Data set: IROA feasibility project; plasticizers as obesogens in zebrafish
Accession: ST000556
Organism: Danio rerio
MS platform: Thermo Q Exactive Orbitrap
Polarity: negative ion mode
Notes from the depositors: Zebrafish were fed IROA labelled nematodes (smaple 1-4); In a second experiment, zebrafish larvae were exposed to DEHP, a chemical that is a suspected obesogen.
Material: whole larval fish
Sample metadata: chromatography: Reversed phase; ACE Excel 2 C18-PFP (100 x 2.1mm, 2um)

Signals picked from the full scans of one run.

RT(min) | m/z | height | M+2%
15.05 | 163.063 | 2.0e4 | -
15.06 | 851.564 | 5.0e4 | -
15.07 | 112.979 | 2.0e4 | -
15.08 | 297.244 | 5.3e4 | -
15.09 | 299.260 | 2.6e4 | -
15.09 | 850.563 | 8.6e4 | -
15.09 | 271.228 | 7.0e4 | -
15.09 | 92.007 | 6.5e4 | -
15.10 | 746.512 | 8.4e4 | -
15.10 | 112.989 | 4.7e4 | -
15.11 | 162.839 | 4.8e4 | -
15.13 | 269.212 | 4.5e4 | -
15.13 | 172.868 | 2.6e4 | -
15.14 | 747.512 | 3.4e4 | -
15.18 | 344.280 | 2.2e4 | -
15.19 | 163.063 | 2.6e4 | -
15.20 | 170.871 | 3.9e4 | -
15.21 | 126.881 | 2.4e4 | -
15.21 | 264.161 | 2.0e4 | -
15.23 | 830.594 | 3.7e4 | -
15.23 | 297.244 | 2.3e4 | -
15.24 | 611.160 | 5.6e4 | 20
15.27 | 747.503 | 2.0e4 | -
15.28 | 92.007 | 6.0e4 | -
15.28 | 747.573 | 2.2e4 | -
15.29 | 764.524 | 5.4e4 | -
15.32 | 112.998 | 4.7e4 | -
15.33 | 92.007 | 6.4e4 | -
15.33 | 220.853 | 2.2e4 | -
15.36 | 857.681 | 2.1e4 | -
15.37 | 91.030 | 3.0e4 | -
15.39 | 772.526 | 4.3e4 | -
15.44 | 91.030 | 3.0e4 | -
15.45 | 220.147 | 6.5e4 | -
15.47 | 773.531 | 2.2e4 | -
15.49 | 489.182 | 2.7e4 | -
15.49 | 112.989 | 4.8e4 | -
15.52 | 92.025 | 1.5e5 | -
15.52 | 91.030 | 3.3e4 | -
15.53 | 774.525 | 3.7e4 | -
